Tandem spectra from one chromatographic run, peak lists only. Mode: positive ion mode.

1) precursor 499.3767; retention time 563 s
499.3719  100;
215.1047  94;
267.1569  76;
268.1451  63;
497.3875  37;
497.8088  29;
286.1113  28;
272.1546  27;
456.3511  27;
407.0963  26;
439.4120  26;
481.2563  26;
365.1340  25;
180.0725  24;
242.8406  24;
254.1018  24;
365.2290  24;
127.0729  24;
137.1024  24;
231.1223  24;
269.1585  23;
496.2619  23;
217.1345  22;
457.3242  21;
467.1899  21;
101.0689  21;
497.3033  20;
213.1249  20

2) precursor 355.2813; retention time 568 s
355.2810  100;
353.3457  30;
353.2461  16;
218.0788  9;
294.3075  9;
222.1168  9;
97.1049  8;
337.2984  8;
189.0472  7;
241.0746  7;
293.2545  7;
311.1629  7;
176.1059  7;
237.2222  7;
314.0419  7;
316.2336  7;
307.2334  7;
338.3365  7;
353.2722  7;
310.3008  5;
335.1296  5;
210.1255  5;
340.1748  4;
199.1763  4;
320.2486  3;
338.2561  2

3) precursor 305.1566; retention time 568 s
305.1561  100;
263.1772  12;
293.1591  11;
135.0937  10;
179.1212  10;
292.8325  10;
303.1246  9;
267.1594  9;
201.1706  9;
240.9882  8;
253.1881  8;
240.1248  8;
286.1381  8;
145.1269  7;
303.1631  7;
179.9871  7;
248.1705  6;
244.0068  6;
85.1009  5;
266.1075  5;
303.2354  5;
237.1854  4;
127.0370  2;
214.9952  1

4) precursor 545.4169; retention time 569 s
545.4180  100;
235.1315  22;
337.1072  19;
233.1151  19;
232.2783  16;
365.1377  14;
237.1395  11;
510.4506  11;
235.1689  11;
177.1311  11;
195.9709  11;
234.1175  11;
400.2536  11;
333.2034  10;
338.1245  10;
241.1642  10;
338.0989  10;
261.1396  10;
251.1330  10;
255.2308  10;
543.4204  10;
97.0756  9;
542.8815  9;
195.1424  9;
438.4081  9;
263.1680  9;
311.2437  9;
312.1703  9

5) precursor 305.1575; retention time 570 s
305.1576  100;
303.1524  38;
148.0831  22;
145.0862  19;
149.1374  19;
303.1108  18;
166.0766  14;
208.0700  14;
161.1255  12;
114.8597  12;
203.1041  12;
113.0620  11;
289.2643  11;
245.1636  10;
166.1022  10;
262.8226  8;
166.1765  8;
303.3567  6

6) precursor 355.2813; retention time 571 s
355.2809  100;
172.0949  14;
353.3545  14;
268.1743  12;
336.2771  10;
254.2871  10;
114.0917  10;
350.3226  9;
124.0896  9;
217.0817  9;
294.2666  9;
317.1996  8;
336.3282  8;
353.3919  8;
241.2321  8;
353.1830  7;
260.8505  7;
295.1779  7;
303.1593  7;
186.2204  6;
231.0618  6;
350.0250  6;
293.1762  5;
320.2664  5;
299.1673  5;
313.1688  5;
284.2847  5;
191.1415  4

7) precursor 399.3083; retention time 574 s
399.3100  100;
190.9083  23;
397.3524  20;
397.2906  17;
101.0571  16;
332.1851  16;
229.1953  13;
335.3051  13;
352.1901  13;
253.1222  13;
397.1895  12;
194.0777  11;
233.0703  11;
273.0316  11;
151.1451  11;
261.1626  10;
267.0950  10;
184.8910  10;
329.2456  9;
227.1741  8;
295.2161  3

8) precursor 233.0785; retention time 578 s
233.0779  100;
172.0928  18;
151.0663  16;
202.0653  14;
165.0111  13;
158.0750  12;
173.0245  12;
87.0450  10;
124.0873  10;
101.0807  10;
191.0973  10;
212.0115  9;
112.0725  9;
164.0839  8;
190.1078  8;
173.1087  8;
159.1151  8;
190.1338  7;
175.0309  6;
174.1062  6;
189.1017  6;
114.0746  6;
162.0300  5;
231.1733  5

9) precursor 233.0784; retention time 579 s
233.0775  100;
172.0958  35;
191.1276  24;
158.0837  12;
86.0960  12;
185.9002  11;
190.1093  11;
121.0608  10;
87.0413  10;
130.0871  10;
173.0952  10;
215.1584  10;
190.9051  9;
111.0646  9;
216.1365  9;
161.0825  9;
174.1746  7;
222.0752  7;
147.0734  5;
192.1129  2;
107.0554  2

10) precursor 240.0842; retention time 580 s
172.0977  100;
240.0847  89;
144.1154  53;
142.1626  42;
181.1171  42;
163.0745  40;
81.0438  38;
216.9996  35;
180.0617  33;
172.8782  25;
227.9923  4

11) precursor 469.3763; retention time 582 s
469.3759  100;
451.3693  32;
467.3633  24;
467.4058  20;
187.1029  18;
275.3186  18;
104.9918  17;
137.0975  16;
467.3249  15;
287.1716  15;
167.0463  14;
142.0179  13;
207.1702  13;
429.3629  13;
288.1795  13;
261.2292  12;
180.9895  12;
467.2192  12;
428.1566  12;
428.2513  12;
466.5276  12;
404.0327  11;
308.8173  11;
318.7911  11;
467.4642  11;
230.1497  10;
257.0047  10;
288.2132  10

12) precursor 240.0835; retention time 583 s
172.0947  100;
240.0829  53;
117.0927  45;
87.0412  39;
200.0974  36;
222.0721  34;
174.1036  30;
224.2104  29;
149.0789  27;
158.0797  27;
168.0783  27;
186.2270  27;
105.0325  25;
163.0744  21;
180.1149  16

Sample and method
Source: Homo sapiens
MS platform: maXis (Bruker Daltonics maXis series)
Preparation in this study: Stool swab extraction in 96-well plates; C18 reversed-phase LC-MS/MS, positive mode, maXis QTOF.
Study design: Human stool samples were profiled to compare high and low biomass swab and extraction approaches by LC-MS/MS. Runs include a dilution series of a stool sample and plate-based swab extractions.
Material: human stool
Study: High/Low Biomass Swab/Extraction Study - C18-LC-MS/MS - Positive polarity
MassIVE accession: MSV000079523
